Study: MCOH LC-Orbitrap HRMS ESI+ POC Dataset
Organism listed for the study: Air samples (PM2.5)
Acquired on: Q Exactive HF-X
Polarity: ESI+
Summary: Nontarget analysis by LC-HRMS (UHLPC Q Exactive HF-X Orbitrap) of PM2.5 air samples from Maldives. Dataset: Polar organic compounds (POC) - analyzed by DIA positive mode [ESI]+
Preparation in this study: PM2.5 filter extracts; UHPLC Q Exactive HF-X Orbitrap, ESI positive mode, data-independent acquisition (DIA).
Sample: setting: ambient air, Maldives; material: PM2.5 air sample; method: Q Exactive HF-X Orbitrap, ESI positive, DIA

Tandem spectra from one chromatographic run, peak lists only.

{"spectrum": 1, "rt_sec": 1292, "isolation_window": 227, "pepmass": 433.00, "mz_values": [55.0546, 100.1156, 98.9876, 83.0931, 107.0505, 210.1491, 57.0702, 182.1542, 81.0773, 111.0442, 67.0544, 227.1756, 149.0599, 82.0727, 69.0700, 100.0792, 95.0900, 83.0567, 62.9820, 167.0705, 343.3067, 109.1013, 79.0591, 71.0857, 419.3525, 97.1046, 101.1178, 91.0595, 213.1781, 85.1080, 110.0602, 423.2466, 209.1653, 242.1754, 98.0999, 228.1597], "intensity_values": [100, 84, 37, 33, 26, 21, 19, 17, 14, 14, 12, 12, 12, 11, 11, 11, 11, 10, 10, 9, 8, 7, 7, 7, 7, 6, 6, 5, 5, 5, 5, 5, 5, 5, 5, 5]}

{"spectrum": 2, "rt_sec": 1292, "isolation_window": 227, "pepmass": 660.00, "mz_values": [100.1156, 182.1542, 210.1491, 83.0931, 209.1651, 55.0546, 57.0702, 107.0505, 128.9536, 553.4595, 95.0899, 81.0773, 111.0442, 69.0700, 128.0707, 62.9820, 67.0544, 139.0867, 167.0705, 109.1013, 71.0856, 149.0599, 101.1178, 183.1576, 100.0792, 226.1916, 419.3524, 327.0782, 140.0708, 554.4630, 93.0742, 97.1046, 59.0607, 110.0602, 164.9207, 107.0869], "intensity_values": [100, 51, 34, 22, 22, 20, 19, 15, 15, 14, 13, 13, 13, 12, 12, 11, 9, 8, 8, 7, 7, 7, 7, 7, 7, 6, 6, 6, 5, 5, 5, 5, 5, 4, 4, 4]}

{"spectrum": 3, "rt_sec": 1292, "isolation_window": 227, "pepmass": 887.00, "mz_values": [237.0797, 128.9537, 238.0800, 91.0627, 167.0557, 95.0900, 73.0470, 239.0770, 299.0621, 109.1014, 81.0774, 239.0954, 225.0434, 249.1577, 164.9209, 142.9671, 83.0932, 71.0857, 97.1047, 285.0101], "intensity_values": [100, 20, 18, 16, 14, 10, 10, 10, 9, 8, 8, 8, 7, 6, 6, 5, 5, 5, 5, 4]}

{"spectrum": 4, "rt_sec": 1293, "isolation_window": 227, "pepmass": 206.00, "mz_values": [100.1155, 78.9992, 62.9820, 55.0546, 107.0504, 98.9876, 95.0535, 83.0931, 91.0595, 101.1179, 57.0702, 59.0494, 67.0544, 79.0591, 65.0388, 53.0390, 111.0206, 149.0235, 149.0598, 181.0861, 81.0773, 100.0792, 51.0233, 69.0700], "intensity_values": [100, 32, 28, 21, 16, 15, 11, 10, 8, 7, 7, 7, 7, 7, 7, 6, 6, 6, 5, 5, 5, 5, 4, 4]}

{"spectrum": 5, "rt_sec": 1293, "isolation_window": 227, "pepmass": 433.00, "mz_values": [55.0546, 100.1156, 98.9876, 83.0931, 107.0505, 210.1490, 182.1541, 57.0702, 111.0442, 81.0773, 69.0700, 67.0544, 149.0599, 82.0726, 95.0900, 100.0792, 83.0567, 167.0704, 343.3069, 227.1756, 62.9820, 71.0856, 79.0591, 419.3519, 97.1046, 109.1013, 101.1178, 242.1754, 91.0595, 110.0602, 423.2467, 369.2386, 98.0999, 105.0712, 409.2312, 56.0579], "intensity_values": [100, 87, 35, 32, 26, 22, 19, 18, 14, 12, 11, 11, 11, 11, 11, 10, 10, 9, 9, 9, 9, 8, 7, 6, 6, 6, 6, 5, 5, 5, 5, 5, 5, 5, 5, 4]}

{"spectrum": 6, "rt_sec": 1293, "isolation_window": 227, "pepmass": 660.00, "mz_values": [100.1155, 182.1541, 210.1490, 209.1650, 83.0931, 55.0546, 57.0702, 553.4594, 107.0504, 111.0441, 128.9536, 128.0706, 95.0899, 81.0773, 69.0700, 62.9819, 67.0544, 139.0867, 109.1013, 167.0705, 71.0856, 101.1178, 419.3520, 327.0781, 100.0792, 226.1915, 149.0598, 140.0707, 183.1575, 554.4628, 59.0607, 93.0742, 164.9207, 211.1526, 550.6293, 97.1046], "intensity_values": [100, 49, 33, 21, 20, 18, 18, 14, 14, 13, 13, 13, 12, 12, 12, 11, 9, 8, 8, 7, 7, 7, 7, 6, 6, 6, 6, 6, 6, 5, 5, 5, 4, 4, 4, 4]}

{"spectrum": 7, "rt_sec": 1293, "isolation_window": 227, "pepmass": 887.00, "mz_values": [237.0796, 128.9537, 238.0798, 91.0626, 167.0557, 73.0469, 95.0900, 239.0770, 299.0620, 109.1014, 239.0955, 81.0774, 225.0433, 249.1576, 83.0932, 164.9210, 142.9670, 71.0857, 285.0099, 97.1047, 123.1170, 149.0451, 85.1081], "intensity_values": [100, 22, 18, 18, 15, 12, 11, 10, 9, 8, 8, 8, 8, 7, 6, 6, 6, 5, 5, 5, 4, 4, 4]}

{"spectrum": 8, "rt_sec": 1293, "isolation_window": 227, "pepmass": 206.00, "mz_values": [100.1156, 78.9992, 62.9820, 55.0546, 107.0505, 98.9876, 95.0536, 83.0931, 59.0495, 91.0595, 79.0591, 101.1179, 57.0702, 67.0544, 81.0773, 65.0388, 181.0860, 149.0235, 53.0390, 149.0598, 95.0899, 111.0206, 69.0701], "intensity_values": [100, 30, 27, 20, 16, 16, 12, 10, 8, 8, 7, 7, 7, 6, 6, 6, 6, 5, 5, 5, 5, 4, 4]}

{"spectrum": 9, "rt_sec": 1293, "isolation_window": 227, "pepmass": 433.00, "mz_values": [55.0546, 100.1156, 98.9876, 83.0931, 107.0505, 210.1491, 57.0702, 182.1541, 111.0442, 81.0773, 149.0599, 67.0544, 69.0700, 100.0791, 95.0899, 82.0726, 83.0567, 227.1755, 167.0704, 62.9819, 343.3069, 71.0856, 242.1753, 79.0591, 97.1046, 101.1178, 109.1013, 419.3524, 91.0595, 110.0602, 228.1597, 128.9535, 409.2311, 369.2382, 142.9670, 213.1783], "intensity_values": [100, 83, 38, 32, 26, 22, 18, 18, 14, 14, 13, 12, 11, 11, 11, 10, 10, 10, 9, 9, 9, 8, 6, 6, 6, 6, 6, 6, 5, 5, 5, 5, 5, 5, 5, 5]}

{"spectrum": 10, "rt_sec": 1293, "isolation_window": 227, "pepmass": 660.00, "mz_values": [100.1155, 182.1541, 210.1490, 83.0931, 209.1650, 55.0546, 57.0702, 128.9536, 107.0505, 95.0899, 128.0707, 81.0773, 111.0442, 553.4594, 69.0700, 62.9820, 67.0544, 167.0705, 139.0867, 101.1178, 71.0856, 109.1013, 100.0792, 226.1915, 140.0707, 183.1577, 327.0780, 419.3523, 149.0599, 554.4623, 93.0742, 59.0607, 97.1046, 107.0868, 211.1525, 550.6287], "intensity_values": [100, 49, 33, 21, 20, 19, 18, 13, 13, 13, 13, 12, 12, 12, 11, 10, 8, 7, 7, 7, 7, 6, 6, 6, 6, 6, 5, 5, 5, 5, 5, 4, 4, 4, 4, 4]}

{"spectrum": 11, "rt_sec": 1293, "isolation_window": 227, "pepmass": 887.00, "mz_values": [237.0796, 128.9537, 91.0627, 238.0800, 167.0557, 73.0469, 95.0900, 299.0621, 239.0770, 239.0954, 109.1014, 81.0774, 225.0433, 249.1577, 83.0932, 164.9209, 142.9670, 71.0857, 285.0101, 97.1047, 832.2415, 123.1170, 149.0452, 121.1014], "intensity_values": [100, 23, 19, 19, 17, 13, 12, 11, 10, 9, 9, 8, 8, 7, 6, 6, 6, 5, 5, 5, 5, 4, 4, 4]}

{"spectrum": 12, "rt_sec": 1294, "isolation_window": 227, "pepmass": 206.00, "mz_values": [100.1155, 78.9992, 62.9819, 55.0546, 107.0504, 98.9876, 95.0535, 83.0931, 59.0494, 57.0702, 91.0595, 79.0591, 67.0544, 101.1178, 53.0390, 65.0388, 81.0773, 181.0860, 111.0205, 149.0599, 69.0700, 51.0233, 149.0235, 100.0791, 142.9670, 95.0899, 105.0460], "intensity_values": [100, 31, 27, 21, 16, 16, 12, 10, 8, 8, 8, 7, 7, 7, 6, 6, 6, 6, 5, 5, 5, 5, 5, 4, 4, 4, 4]}
